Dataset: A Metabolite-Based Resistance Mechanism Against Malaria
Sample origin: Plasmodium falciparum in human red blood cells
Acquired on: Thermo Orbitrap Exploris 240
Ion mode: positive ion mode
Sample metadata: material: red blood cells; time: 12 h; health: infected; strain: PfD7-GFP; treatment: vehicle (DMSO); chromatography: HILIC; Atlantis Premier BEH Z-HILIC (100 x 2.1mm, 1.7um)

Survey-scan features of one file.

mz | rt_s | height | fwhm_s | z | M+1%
520.0377 | 714 | 7.2e4 | 8 | - | -
432.0559 | 714 | 6.4e4 | 7 | - | -
205.0815 | 716 | 9.5e4 | 7 | - | -
102.1275 | 719 | 5.5e5 | 70 | - | -
143.1540 | 719 | 4.0e5 | 4 | - | -
182.1648 | 719 | 3.7e5 | 4 | - | -
112.0948 | 719 | 2.7e5 | 4 | - | -
114.0911 | 719 | 2.6e5 | 7 | - | -
284.2062 | 719 | 2.5e5 | 9 | 1 | 8
156.1492 | 719 | 2.3e5 | 5 | - | -
116.1067 | 719 | 2.1e5 | 6 | - | -
117.1384 | 719 | 2.0e5 | 13 | - | -
240.1801 | 719 | 2.0e5 | 18 | - | -
144.1380 | 719 | 1.8e5 | 5 | - | -
336.1395 | 719 | 1.7e5 | 8 | - | -
157.1332 | 719 | 1.7e5 | 22 | - | -
890.6462 | 719 | 1.7e5 | 5 | - | -
145.1696 | 719 | 1.7e5 | 5 | - | -
75.0932 | 719 | 1.5e5 | 4 | - | -
210.1960 | 719 | 1.5e5 | 6 | - | -
394.1114 | 719 | 1.4e5 | 4 | - | -
249.1076 | 719 | 1.4e5 | 8 | - | -
159.1488 | 719 | 1.4e5 | 5 | - | -
141.1384 | 719 | 1.3e5 | 5 | - | -
797.3685 | 719 | 1.0e5 | 6 | - | -
185.1644 | 719 | 9.0e4 | 10 | - | -
118.1224 | 719 | 8.1e4 | 13 | - | -
212.2117 | 719 | 7.3e4 | 3 | - | -
328.2324 | 719 | 7.2e4 | 4 | - | -
89.1071 | 719 | 7.2e4 | 30 | - | -
759.4510 | 719 | 7.0e4 | 5 | - | -
799.0517 | 719 | 7.0e4 | 6 | - | -
364.3414 | 719 | 6.4e4 | 68 | - | -
98.0962 | 719 | 6.2e4 | 7 | - | -
87.0914 | 719 | 6.1e4 | 9 | - | -
100.1118 | 720 | 2.3e5 | 331 | - | -
757.3500 | 720 | 7.5e4 | 6 | - | -
194.1171 | 721 | 3.5e5 | 6 | - | -
619.0179 | 721 | 2.5e5 | 34 | 3 | 97
797.2108 | 722 | 1.5e5 | 7 | - | -
175.1437 | 725 | 3.6e5 | 7 | 1 | 9
504.1228 | 725 | 1.9e5 | 8 | 1 | 18
797.1053 | 725 | 1.5e5 | 7 | - | -
194.0322 | 725 | 7.3e4 | 7 | - | -
178.0583 | 726 | 4.7e5 | 7 | 1 | 7
258.0014 | 726 | 2.0e5 | 11 | - | -
200.0402 | 726 | 1.1e5 | 9 | - | -
240.0287 | 726 | 7.0e4 | 9 | - | -
184.0784 | 726 | 6.4e4 | 8 | - | -
211.0034 | 726 | 6.2e4 | 11 | - | -
526.1047 | 726 | 6.0e4 | 9 | - | -
364.0569 | 726 | 6.0e4 | 7 | - | -
254.9932 | 727 | 4.8e5 | 10 | 1 | 6
110.0710 | 727 | 4.7e5 | 10 | 1 | 10
115.0878 | 727 | 1.8e5 | 10 | - | -
157.0735 | 727 | 1.8e5 | 10 | - | -
890.5870 | 727 | 1.7e5 | 20 | - | -
274.1029 | 727 | 1.1e5 | 8 | - | -
890.5276 | 727 | 9.1e4 | 13 | - | -
259.9968 | 727 | 9.1e4 | 10 | - | -
206.0245 | 727 | 7.1e4 | 9 | - | -
799.1041 | 727 | 6.7e4 | 6 | - | -
261.0134 | 727 | 6.5e4 | 8 | - | -
843.6652 | 727 | 5.7e4 | 10 | - | -
194.1171 | 728 | 3.4e5 | 15 | - | -
111.0550 | 728 | 1.3e5 | 15 | - | -
490.2497 | 729 | 2.8e5 | 8 | 1 | 22
890.4692 | 729 | 1.3e5 | 4 | - | -
161.0932 | 729 | 8.9e4 | 10 | - | -
306.1289 | 729 | 8.8e4 | 7 | - | -
190.9790 | 729 | 6.4e4 | 195 | - | -
482.4043 | 729 | 5.8e4 | 126 | 1 | 30
118.0860 | 730 | 4.3e5 | 23 | - | -
841.5554 | 731 | 1.8e5 | 7 | - | -
73.7910 | 731 | 1.5e5 | 5 | - | -
852.4729 | 731 | 8.7e4 | 6 | - | -
130.0860 | 732 | 2.4e5 | 12 | - | -
891.4131 | 732 | 7.6e4 | 6 | - | -
191.0659 | 733 | 9.3e4 | 6 | - | -
73.7910 | 734 | 3.8e5 | 3 | - | -
217.1042 | 734 | 6.8e4 | 27 | - | -
84.0806 | 734 | 6.1e4 | 20 | - | -
841.5002 | 734 | 2.3e5 | 17 | - | -
574.0935 | 734 | 1.6e5 | 9 | - | -
189.1502 | 734 | 6.0e4 | 7 | - | -
757.3000 | 735 | 1.5e5 | 6 | - | -
757.4520 | 735 | 9.8e4 | 7 | - | -
843.7760 | 735 | 8.9e4 | 8 | - | -
708.0791 | 735 | 7.8e4 | 17 | - | -
799.4218 | 736 | 1.7e5 | 6 | - | -
664.1449 | 736 | 1.1e5 | 11 | 1 | 41
656.8815 | 736 | 1.0e5 | 17 | - | -
172.0714 | 736 | 6.2e4 | 8 | - | -
797.3165 | 737 | 2.1e5 | 4 | - | -
383.1490 | 737 | 1.8e5 | 7 | - | -
657.3719 | 737 | 1.7e5 | 12 | - | -
797.3689 | 737 | 1.7e5 | 6 | - | -
840.9975 | 737 | 8.4e4 | 6 | - | -
799.8900 | 737 | 7.0e4 | 8 | - | -
843.6668 | 737 | 6.7e4 | 11 | - | -
